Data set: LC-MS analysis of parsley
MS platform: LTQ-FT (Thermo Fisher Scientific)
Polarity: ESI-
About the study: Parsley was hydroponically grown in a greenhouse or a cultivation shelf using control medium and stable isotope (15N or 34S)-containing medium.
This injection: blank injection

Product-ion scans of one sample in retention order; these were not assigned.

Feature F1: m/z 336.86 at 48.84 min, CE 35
<peaks>
337.25,4
319.27,16
318.54,13
309.15,3
292.88,88
292.21,11
290.99,11
279.07,3
262.85,7
249.31,3
248.24,4
207.27,4
190.91,100
146.86,20
</peaks>

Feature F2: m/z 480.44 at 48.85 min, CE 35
<peaks>
462.46,52
461.77,100
436.96,54
435.78,22
434.21,26
421.15,39
413.39,34
412.02,72
408.22,24
395.30,22
355.21,38
336.90,27
334.74,70
330.70,72
</peaks>

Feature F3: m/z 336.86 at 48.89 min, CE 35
<peaks>
318.88,4
292.83,61
262.91,5
190.90,100
146.90,12
</peaks>

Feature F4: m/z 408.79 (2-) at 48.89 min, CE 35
<peaks>
364.87,100
352.69,3
334.86,7
</peaks>

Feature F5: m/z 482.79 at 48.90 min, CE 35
<peaks>
439.42,3
438.58,17
437.12,5
435.99,5
409.02,2
336.82,100
292.91,10
190.97,2
</peaks>

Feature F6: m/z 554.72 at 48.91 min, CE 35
<peaks>
522.40,4
510.53,9
508.99,4
498.49,16
497.83,3
495.25,2
480.71,100
464.61,6
449.42,3
408.98,27
408.34,3
343.00,2
</peaks>

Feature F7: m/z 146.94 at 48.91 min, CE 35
<peaks>
102.96,100
</peaks>

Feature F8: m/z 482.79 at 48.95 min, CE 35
<peaks>
467.76,6
465.40,8
464.70,8
446.71,4
439.01,10
437.18,10
436.19,14
425.28,5
414.05,5
409.32,5
403.30,4
341.77,5
336.83,100
245.16,4
</peaks>

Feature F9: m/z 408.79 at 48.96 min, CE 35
<peaks>
390.42,9
371.90,2
364.87,100
363.16,4
362.17,2
353.04,4
340.75,4
334.90,10
320.89,4
318.90,3
312.84,3
</peaks>

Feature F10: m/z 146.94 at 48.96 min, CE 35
<peaks>
102.92,100
</peaks>

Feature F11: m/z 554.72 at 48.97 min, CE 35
<peaks>
537.21,7
535.15,7
509.93,7
508.78,10
507.94,10
498.57,16
497.75,18
496.83,5
480.71,100
464.04,7
451.00,11
430.94,7
408.85,28
294.86,5
</peaks>

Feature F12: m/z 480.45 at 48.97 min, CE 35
<peaks>
463.06,22
461.77,64
454.45,18
444.34,18
436.96,17
435.87,35
434.00,100
421.95,20
391.83,34
387.28,16
380.15,19
336.88,22
334.51,22
332.08,20
</peaks>

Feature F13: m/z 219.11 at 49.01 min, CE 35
<peaks>
203.18,3
201.07,100
175.14,7
</peaks>

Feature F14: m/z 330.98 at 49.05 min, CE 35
<peaks>
321.19,6
313.14,100
311.25,6
295.34,11
287.21,40
286.31,20
285.13,83
284.51,13
273.29,8
271.21,17
269.18,10
266.11,6
223.15,11
197.20,6
</peaks>

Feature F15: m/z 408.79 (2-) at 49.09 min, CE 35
<peaks>
393.32,9
390.17,30
372.51,8
364.76,100
362.91,13
362.15,16
346.19,13
341.04,8
334.97,11
320.93,15
315.42,6
312.99,10
259.14,8
142.75,6
</peaks>

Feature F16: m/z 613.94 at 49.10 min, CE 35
<peaks>
597.05,100
595.72,47
576.59,38
569.57,36
568.15,16
552.07,25
534.09,19
531.66,31
529.79,17
477.86,13
467.22,38
437.93,15
311.98,26
260.46,18
</peaks>

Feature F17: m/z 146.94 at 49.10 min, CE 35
<peaks>
102.92,100
62.06,3
</peaks>

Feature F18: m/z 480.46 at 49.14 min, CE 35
<peaks>
462.16,51
459.99,48
453.53,32
444.80,34
437.04,68
436.07,39
435.31,76
434.12,100
391.96,32
335.18,30
334.46,90
331.20,42
312.99,28
218.95,27
</peaks>

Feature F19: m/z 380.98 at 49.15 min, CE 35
<peaks>
363.03,61
362.18,27
351.11,12
350.12,13
345.36,22
344.05,16
337.08,50
336.35,11
334.93,100
329.17,22
299.40,11
295.35,20
284.99,12
278.27,14
</peaks>

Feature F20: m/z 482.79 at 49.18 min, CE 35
<peaks>
465.37,5
464.68,15
459.35,5
455.17,2
438.82,12
437.94,7
436.70,20
422.99,5
421.03,4
414.68,6
362.17,7
336.79,100
292.96,4
190.99,8
</peaks>

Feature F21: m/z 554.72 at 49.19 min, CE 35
<peaks>
554.85,6
536.34,7
519.04,9
514.16,6
510.65,6
508.59,10
498.65,21
497.84,14
480.65,100
474.92,5
463.42,5
462.14,6
450.83,7
408.90,26
</peaks>

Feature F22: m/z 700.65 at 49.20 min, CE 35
<peaks>
675.81,23
670.63,36
664.38,57
657.27,10
655.99,34
653.83,17
640.85,11
638.93,14
632.75,9
624.17,28
556.53,80
554.89,29
502.25,100
</peaks>

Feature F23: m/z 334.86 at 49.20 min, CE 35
<peaks>
326.05,18
319.09,25
317.09,79
315.97,62
300.27,22
299.40,18
291.32,45
290.62,100
289.11,23
288.37,28
271.87,38
257.15,18
194.17,29
188.88,18
</peaks>

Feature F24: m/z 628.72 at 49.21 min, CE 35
<peaks>
628.73,100
620.71,18
601.91,13
601.07,13
589.88,11
584.99,82
584.35,29
574.45,18
560.73,14
538.72,29
532.64,17
460.44,53
431.06,14
341.86,55
</peaks>

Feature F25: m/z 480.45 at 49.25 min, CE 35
<peaks>
462.81,77
461.97,73
460.02,31
456.92,39
444.41,25
437.01,33
436.18,68
435.12,82
434.08,96
433.38,100
421.23,55
406.51,87
368.18,39
343.86,37
</peaks>

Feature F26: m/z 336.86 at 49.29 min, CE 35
<peaks>
321.21,6
319.22,10
318.09,9
304.36,4
293.06,69
292.44,15
291.08,5
290.28,7
288.22,3
267.05,4
262.80,5
190.93,100
146.88,13
103.19,2
</peaks>

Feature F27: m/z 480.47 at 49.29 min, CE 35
<peaks>
461.46,34
453.20,31
435.92,23
435.12,37
434.03,100
420.52,44
395.29,20
373.80,20
336.84,28
335.03,27
334.32,39
331.12,38
290.81,23
280.93,55
</peaks>

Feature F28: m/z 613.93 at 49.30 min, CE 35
<peaks>
604.39,62
598.91,97
595.89,70
594.19,58
592.23,44
586.81,44
585.54,61
575.84,46
570.57,79
569.47,59
567.87,100
509.38,67
405.27,56
335.30,89
</peaks>

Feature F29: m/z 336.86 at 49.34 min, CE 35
<peaks>
319.15,3
295.29,3
292.91,88
292.30,4
290.99,5
290.07,3
267.32,3
262.83,9
253.00,2
250.12,3
248.96,4
191.00,100
146.98,16
</peaks>

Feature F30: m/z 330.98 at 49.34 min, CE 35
<peaks>
331.02,6
313.21,82
312.04,16
295.29,16
287.05,40
286.06,9
284.97,100
284.33,7
268.93,19
268.19,5
234.87,9
230.92,9
197.11,6
182.77,8
</peaks>

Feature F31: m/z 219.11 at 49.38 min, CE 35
<peaks>
203.07,3
201.06,100
175.10,11
</peaks>

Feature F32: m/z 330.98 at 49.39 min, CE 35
<peaks>
316.05,7
315.32,7
313.20,95
312.41,27
311.14,7
302.81,8
295.23,21
287.05,16
284.95,100
271.27,14
269.36,16
266.87,28
234.95,16
200.92,7
</peaks>

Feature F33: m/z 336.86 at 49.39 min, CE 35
<peaks>
337.07,12
334.94,7
321.12,7
319.21,34
318.16,10
317.17,11
307.94,7
297.30,12
293.01,100
292.18,21
291.09,13
257.15,10
207.08,9
190.90,56
</peaks>

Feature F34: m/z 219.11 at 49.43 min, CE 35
<peaks>
201.05,100
174.99,5
</peaks>

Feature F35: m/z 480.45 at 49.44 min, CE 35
<peaks>
463.01,22
462.06,72
453.39,37
437.17,30
434.81,100
421.86,88
421.14,19
419.28,27
411.78,25
407.64,21
401.44,18
399.96,21
390.21,21
287.47,20
</peaks>

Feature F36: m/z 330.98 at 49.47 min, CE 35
<peaks>
313.28,75
312.52,16
310.38,6
295.23,13
287.02,18
285.08,100
271.16,5
261.22,3
250.35,5
244.82,3
234.84,17
193.04,4
187.00,5
153.07,3
</peaks>

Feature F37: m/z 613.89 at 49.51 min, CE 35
<peaks>
605.00,37
596.45,44
595.79,21
584.85,17
582.91,19
581.44,32
571.20,39
569.14,100
568.01,50
567.11,65
539.72,58
467.88,18
401.32,25
254.39,22
</peaks>

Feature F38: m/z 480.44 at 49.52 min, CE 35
<peaks>
471.56,36
465.14,34
463.45,20
462.43,25
453.56,24
445.22,19
442.18,12
436.43,31
435.54,15
433.96,100
423.00,17
411.85,33
344.04,17
281.20,15
</peaks>

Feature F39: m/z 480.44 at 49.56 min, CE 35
<peaks>
462.95,28
462.03,96
460.09,18
441.99,18
440.97,14
436.80,81
435.41,75
433.99,100
418.20,24
406.01,17
331.34,18
330.55,35
281.10,42
219.01,69
</peaks>

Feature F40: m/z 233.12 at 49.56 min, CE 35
<peaks>
233.27,4
217.19,3
215.15,100
188.93,3
186.97,2
</peaks>

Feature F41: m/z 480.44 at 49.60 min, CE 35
<peaks>
472.22,39
463.03,46
462.13,25
461.53,36
444.29,58
436.89,73
436.06,26
435.20,37
433.96,100
419.94,30
413.13,24
405.97,24
296.01,27
295.14,35
</peaks>

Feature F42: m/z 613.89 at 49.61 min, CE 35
<peaks>
595.76,100
591.02,47
586.82,33
583.00,23
578.27,24
576.39,32
574.03,47
572.72,19
567.26,32
560.01,17
553.22,25
525.15,17
511.79,34
415.20,22
</peaks>

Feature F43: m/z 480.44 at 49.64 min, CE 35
<peaks>
466.53,49
463.31,58
461.33,24
443.89,34
437.34,48
436.16,60
434.74,100
374.78,22
369.27,23
349.98,30
349.18,23
334.74,35
332.86,36
320.20,20
</peaks>

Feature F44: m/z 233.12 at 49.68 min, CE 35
<peaks>
233.27,7
217.17,4
215.16,100
189.03,2
</peaks>

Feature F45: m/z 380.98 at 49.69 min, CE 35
<peaks>
362.98,51
361.12,45
353.24,37
344.29,24
343.09,23
337.21,100
335.31,53
322.99,16
319.36,21
301.22,19
292.93,20
274.28,13
250.21,13
234.10,17
</peaks>

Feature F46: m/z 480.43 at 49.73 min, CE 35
<peaks>
471.68,100
463.17,11
462.21,8
451.37,30
434.00,73
411.93,6
408.99,10
397.08,12
393.29,6
391.29,8
378.14,6
331.31,21
312.99,8
280.82,12
</peaks>

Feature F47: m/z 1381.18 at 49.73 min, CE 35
<peaks>
1235.90,100
</peaks>

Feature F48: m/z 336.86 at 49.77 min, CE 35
<peaks>
337.11,4
321.12,3
319.03,9
292.88,91
291.74,2
291.02,7
262.99,4
190.92,100
146.84,10
</peaks>

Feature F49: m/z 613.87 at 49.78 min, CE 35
<peaks>
604.91,24
595.19,65
585.85,71
567.60,100
533.14,20
522.20,46
495.97,31
466.86,16
439.31,25
423.51,89
421.49,16
386.38,21
294.27,24
</peaks>

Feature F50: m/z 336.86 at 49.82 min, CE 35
<peaks>
337.17,19
319.29,49
318.47,17
316.97,21
309.17,13
293.04,100
290.61,22
278.40,7
275.14,20
265.31,9
257.53,12
249.21,16
225.16,10
190.92,85
</peaks>

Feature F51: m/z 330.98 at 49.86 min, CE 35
<peaks>
313.11,100
312.10,12
311.14,17
295.25,16
287.04,30
285.05,77
284.19,12
274.23,4
271.19,6
269.16,13
259.20,7
251.18,18
250.08,7
235.09,4
</peaks>

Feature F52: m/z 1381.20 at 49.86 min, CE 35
<peaks>
1362.98,100
</peaks>

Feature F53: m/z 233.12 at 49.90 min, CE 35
<peaks>
233.11,5
217.07,2
215.15,100
189.09,3
187.02,2
</peaks>

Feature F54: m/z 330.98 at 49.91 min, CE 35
<peaks>
325.23,2
313.28,100
312.10,8
311.28,3
297.02,8
295.39,20
286.98,15
285.17,77
268.89,12
259.35,7
234.94,9
202.06,3
200.37,3
154.72,5
</peaks>

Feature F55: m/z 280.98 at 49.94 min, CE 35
<peaks>
280.94,3
265.85,2
265.13,55
263.19,83
260.87,4
252.90,8
245.28,2
237.03,100
235.04,22
</peaks>

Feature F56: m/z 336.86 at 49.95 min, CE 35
<peaks>
337.18,3
319.10,6
292.88,95
291.03,3
268.98,2
262.93,4
248.93,3
190.99,100
146.89,16
</peaks>

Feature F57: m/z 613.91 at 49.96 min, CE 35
<peaks>
604.74,31
596.90,75
593.22,91
577.24,31
567.98,100
567.33,70
551.11,80
548.97,34
546.01,97
519.52,43
407.22,39
396.98,36
383.79,49
342.07,76
</peaks>

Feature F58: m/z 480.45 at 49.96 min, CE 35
<peaks>
463.05,47
462.11,72
459.85,28
436.36,99
433.92,68
419.80,29
412.10,28
406.86,42
404.12,25
360.49,33
349.75,46
334.79,100
320.00,25
169.11,37
</peaks>

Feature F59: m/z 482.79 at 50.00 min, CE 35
<peaks>
465.40,14
446.20,6
438.73,4
435.94,4
434.10,4
430.07,4
422.49,8
419.18,4
412.14,4
411.26,5
403.33,5
375.97,5
336.77,100
292.92,5
</peaks>

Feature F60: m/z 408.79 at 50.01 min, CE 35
<peaks>
393.04,5
391.31,18
390.18,10
370.27,4
364.87,100
363.32,11
362.37,23
352.55,5
341.01,7
334.87,7
325.19,4
321.14,7
307.09,4
282.93,5
</peaks>

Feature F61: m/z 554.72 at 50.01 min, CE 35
<peaks>
537.24,18
536.48,29
534.91,15
510.71,26
509.10,28
508.25,19
498.59,26
495.45,17
486.89,18
480.68,100
464.83,21
453.08,19
410.23,19
408.77,29
</peaks>

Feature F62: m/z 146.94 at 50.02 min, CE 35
<peaks>
102.84,100
62.01,3
</peaks>

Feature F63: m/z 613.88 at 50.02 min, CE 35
<peaks>
604.91,72
595.84,75
590.36,21
576.92,79
567.89,100
566.82,29
530.29,69
499.36,84
464.97,23
463.93,16
386.21,39
384.85,37
293.35,30
</peaks>

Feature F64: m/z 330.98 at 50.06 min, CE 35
<peaks>
331.18,4
313.23,100
304.02,4
295.33,20
287.06,39
285.11,94
283.01,7
273.18,7
271.31,4
269.32,7
257.25,7
253.39,6
235.00,7
185.92,5
</peaks>

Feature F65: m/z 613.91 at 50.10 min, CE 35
<peaks>
595.90,65
590.34,48
577.50,20
570.02,37
567.48,100
566.56,40
548.99,13
537.50,25
529.72,45
516.70,28
422.96,16
337.23,25
329.38,18
215.02,25
</peaks>

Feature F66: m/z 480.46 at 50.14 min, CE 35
<peaks>
462.96,52
461.89,39
443.98,22
435.42,100
434.13,82
412.41,17
397.04,37
391.07,24
378.72,27
334.99,14
333.98,18
330.97,27
280.92,13
219.16,18
</peaks>

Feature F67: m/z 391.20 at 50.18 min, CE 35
<peaks>
373.13,98
362.17,19
357.23,29
355.15,27
346.90,33
345.69,21
344.83,50
339.28,17
333.26,100
327.51,16
304.87,13
301.03,14
299.40,41
275.11,17
</peaks>

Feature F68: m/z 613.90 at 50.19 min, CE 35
<peaks>
604.53,44
596.03,25
595.42,35
570.23,21
569.50,55
567.93,100
557.52,8
553.87,21
545.18,25
510.09,8
203.14,30
</peaks>

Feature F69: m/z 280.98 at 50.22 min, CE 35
<peaks>
281.01,10
265.19,46
264.23,5
262.97,81
237.14,100
235.10,29
193.16,4
191.29,9
179.08,3
112.93,4
</peaks>

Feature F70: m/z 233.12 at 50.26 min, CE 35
<peaks>
233.24,5
217.20,3
215.15,100
</peaks>

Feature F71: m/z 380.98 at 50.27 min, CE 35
<peaks>
381.00,5
362.97,100
361.21,13
343.57,14
335.13,29
321.29,13
319.21,8
306.88,9
299.15,6
296.87,11
295.60,10
285.90,5
284.98,31
269.23,7
</peaks>

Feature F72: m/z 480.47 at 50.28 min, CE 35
<peaks>
463.58,14
462.08,22
444.11,27
442.09,20
436.96,23
436.22,16
435.36,39
434.16,100
423.27,24
417.34,17
344.12,13
314.06,19
290.99,18
281.20,15
</peaks>

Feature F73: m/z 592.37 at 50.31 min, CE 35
<peaks>
545.45,3
533.88,4
533.22,100
529.36,5
506.89,2
505.35,21
487.41,7
478.74,4
475.27,2
463.11,2
445.47,4
380.28,7
343.14,3
311.48,2
</peaks>

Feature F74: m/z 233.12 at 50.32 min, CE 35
<peaks>
233.26,5
217.27,2
215.20,100
186.99,2
</peaks>

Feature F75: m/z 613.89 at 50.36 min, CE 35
<peaks>
596.54,68
593.95,51
579.51,25
568.91,35
567.38,51
541.71,31
523.62,45
503.94,100
498.41,31
489.42,35
485.41,31
481.75,39
406.10,37
369.27,25
</peaks>

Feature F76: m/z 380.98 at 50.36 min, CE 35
<peaks>
367.04,32
363.44,52
362.53,100
351.35,24
343.98,31
341.06,23
337.04,64
335.00,33
312.97,56
301.36,26
286.02,28
285.05,92
234.70,41
229.08,23
</peaks>

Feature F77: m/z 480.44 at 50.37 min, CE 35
<peaks>
463.67,31
462.17,52
458.93,28
445.47,23
444.37,25
436.72,38
435.31,54
434.05,29
411.77,24
372.91,23
336.93,34
334.89,100
280.95,21
191.07,27
</peaks>

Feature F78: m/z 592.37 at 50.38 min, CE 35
<peaks>
583.93,11
573.60,9
557.01,8
555.72,8
546.97,10
546.05,29
533.88,11
533.15,100
523.94,22
519.13,7
505.61,14
485.80,15
448.80,10
329.39,10
</peaks>

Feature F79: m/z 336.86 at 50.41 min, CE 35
<peaks>
337.21,10
321.18,11
319.10,25
317.16,4
295.37,4
294.65,5
292.93,100
292.28,10
291.25,15
288.96,5
262.94,9
237.32,4
190.94,94
146.92,12
</peaks>

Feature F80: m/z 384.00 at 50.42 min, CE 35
<peaks>
384.00,10
370.16,23
369.10,100
366.13,5
365.15,8
353.99,14
352.98,25
340.16,6
339.09,4
338.18,17
337.14,14
321.35,2
283.48,2
</peaks>

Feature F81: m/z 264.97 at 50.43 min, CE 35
<peaks>
221.05,100
220.18,2
219.00,2
</peaks>

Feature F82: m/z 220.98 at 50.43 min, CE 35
<peaks>
220.95,37
206.02,60
205.12,60
203.84,16
201.88,12
191.04,6
184.87,17
182.70,8
179.08,7
177.05,100
163.20,11
158.91,8
</peaks>

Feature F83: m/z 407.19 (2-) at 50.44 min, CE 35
<peaks>
407.31,15
389.17,62
373.35,18
371.08,17
362.86,28
361.38,100
360.71,25
349.26,16
327.44,20
325.69,19
322.00,18
314.02,15
259.12,21
247.37,25
</peaks>

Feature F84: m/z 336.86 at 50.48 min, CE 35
<peaks>
337.16,20
321.19,11
319.25,25
318.08,24
301.15,8
293.15,81
292.35,11
291.04,36
262.99,13
257.15,8
251.96,9
210.09,8
190.95,100
146.88,17
</peaks>

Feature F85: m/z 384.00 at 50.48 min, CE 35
<peaks>
384.28,12
370.10,22
369.06,100
366.38,8
365.26,3
356.24,6
354.01,7
353.10,8
347.83,4
341.28,5
339.66,7
338.23,8
337.25,19
295.63,3
</peaks>

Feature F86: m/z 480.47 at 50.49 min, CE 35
<peaks>
470.74,12
462.16,100
451.88,38
444.30,9
438.23,17
437.26,15
436.01,22
435.37,21
434.06,71
422.08,18
403.40,12
327.08,18
323.00,13
219.06,14
</peaks>

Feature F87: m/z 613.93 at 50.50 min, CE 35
<peaks>
596.72,23
595.56,38
593.46,51
591.21,60
590.30,54
570.45,44
568.58,44
567.50,51
555.16,54
550.85,45
467.94,92
437.81,100
407.15,37
304.00,27
</peaks>

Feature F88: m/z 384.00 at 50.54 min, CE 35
<peaks>
384.11,6
370.01,18
369.08,100
366.16,7
365.44,4
354.10,5
352.94,19
348.11,4
340.77,10
339.79,11
338.12,9
337.12,19
331.07,4
286.48,2
</peaks>

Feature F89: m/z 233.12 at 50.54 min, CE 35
<peaks>
233.20,3
217.11,2
215.09,100
</peaks>

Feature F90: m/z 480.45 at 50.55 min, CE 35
<peaks>
465.24,58
463.27,64
461.16,42
443.80,46
440.98,42
421.74,100
413.18,48
400.44,49
377.24,40
331.15,80
281.00,63
266.17,39
219.72,61
166.86,35
</peaks>

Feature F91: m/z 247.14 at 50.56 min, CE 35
<peaks>
231.10,4
229.20,100
203.08,3
</peaks>
